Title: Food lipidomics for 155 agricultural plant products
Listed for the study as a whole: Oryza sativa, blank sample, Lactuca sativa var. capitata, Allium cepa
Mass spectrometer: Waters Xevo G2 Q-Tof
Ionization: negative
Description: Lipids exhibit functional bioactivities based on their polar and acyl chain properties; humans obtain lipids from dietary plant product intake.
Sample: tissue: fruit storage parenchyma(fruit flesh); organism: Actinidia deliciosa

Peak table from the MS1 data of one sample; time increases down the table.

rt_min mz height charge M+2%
0.06 197.809 3.0e2 - -
0.06 132.868 2.5e2 - -
0.07 143.863 1.1e2 - -
0.07 178.977 3.8e2 - -
0.07 257.822 3.7e2 - -
0.07 123.054 1.4e2 - -
0.08 195.811 4.8e2 - -
0.08 147.937 2.2e2 - -
0.08 261.893 1.7e2 - -
0.08 182.840 1.3e2 - -
0.09 199.807 1.8e2 - -
0.09 102.947 1.1e2 - -
0.10 324.721 1.9e2 - -
0.11 192.023 2.2e2 - -
0.11 162.837 2.7e2 - -
0.11 187.937 1.8e2 - -
0.11 125.873 1.4e2 - -
0.11 183.944 1.3e2 - -
0.11 144.927 1.1e2 - -
0.12 158.977 1.0e2 - -
0.12 116.024 9.9e1 - -
0.12 263.889 2.4e2 - -
0.13 255.823 4.2e2 - -
0.13 178.975 2.9e2 - -
0.13 210.953 2.8e2 - -
0.13 320.717 2.8e2 - -
0.13 199.807 1.8e2 - -
0.14 199.942 1.6e2 - -
0.14 106.038 1.3e2 - -
0.14 106.042 1.2e2 - -
0.15 137.011 2.4e2 - -
0.15 107.024 2.4e2 - -
0.16 210.948 3.4e2 - -
0.17 221.045 9.8e1 - -
0.17 197.806 4.3e2 - -
0.18 322.718 4.2e2 - -
0.18 261.895 3.3e2 - -
0.19 142.886 1.8e2 - -
0.19 134.037 2.0e2 - -
0.19 339.917 1.7e2 - -
0.19 223.841 1.9e2 - -
0.19 144.882 1.3e2 - -
0.20 197.813 4.4e2 - -
0.20 158.971 1.7e2 - -
0.20 160.047 1.3e2 - -
0.21 130.040 1.3e2 - -
0.21 320.718 2.9e2 - -
0.22 134.864 1.9e2 - -
0.22 107.025 1.7e2 - -
0.23 158.974 4.8e2 - -
0.25 125.023 4.2e2 - -
0.32 232.985 3.0e2 - -
0.35 308.988 1.6e2 - -
0.37 290.984 4.4e2 - -
0.40 734.834 3.6e2 - -
0.42 156.954 1.6e2 - -
0.43 436.969 4.0e2 - -
0.43 142.883 1.8e2 - -
0.45 232.982 2.4e2 - -
0.45 490.874 1.8e2 - -
0.47 144.880 2.6e2 - -
0.47 682.913 2.2e2 - -
0.47 543.802 1.9e2 - -
0.48 734.823 4.3e2 1 -
0.48 681.905 2.8e2 - -
0.48 180.843 2.5e2 - -
0.50 231.931 2.2e2 - -
0.50 926.862 2.1e2 - -
0.52 193.026 4.4e2 - -
0.52 332.957 3.6e2 - -
0.52 458.953 2.6e2 - -
0.52 187.940 1.9e2 - -
0.52 243.969 1.8e2 - -
0.52 100.933 1.4e2 - -
0.54 719.855 2.2e2 2 -
0.54 285.940 2.0e2 - -
0.56 489.877 4.0e2 - -
0.57 390.957 5.2e2 - -
0.57 322.716 2.0e2 - -
0.57 144.884 1.9e2 - -
0.58 517.341 1.8e2 - -
0.58 703.899 1.4e2 - -
0.60 611.842 2.7e2 - -
0.64 257.981 2.7e2 - -
0.64 139.957 1.2e2 - -
0.65 322.710 3.4e2 - -
0.68 680.906 5.0e2 - -
0.69 391.041 2.8e2 - -
0.70 184.953 3.1e2 - -
0.71 436.969 4.8e2 - -
0.71 488.864 4.6e2 - -
0.71 400.895 1.8e2 - -
0.72 312.902 2.0e2 - -
0.73 611.856 2.2e2 - -
0.73 225.956 1.3e2 - -
0.75 332.954 2.6e2 - -
0.75 448.958 2.5e2 - -
0.75 106.039 1.0e2 - -
0.75 735.834 2.4e2 - -
0.75 139.958 2.3e2 - -
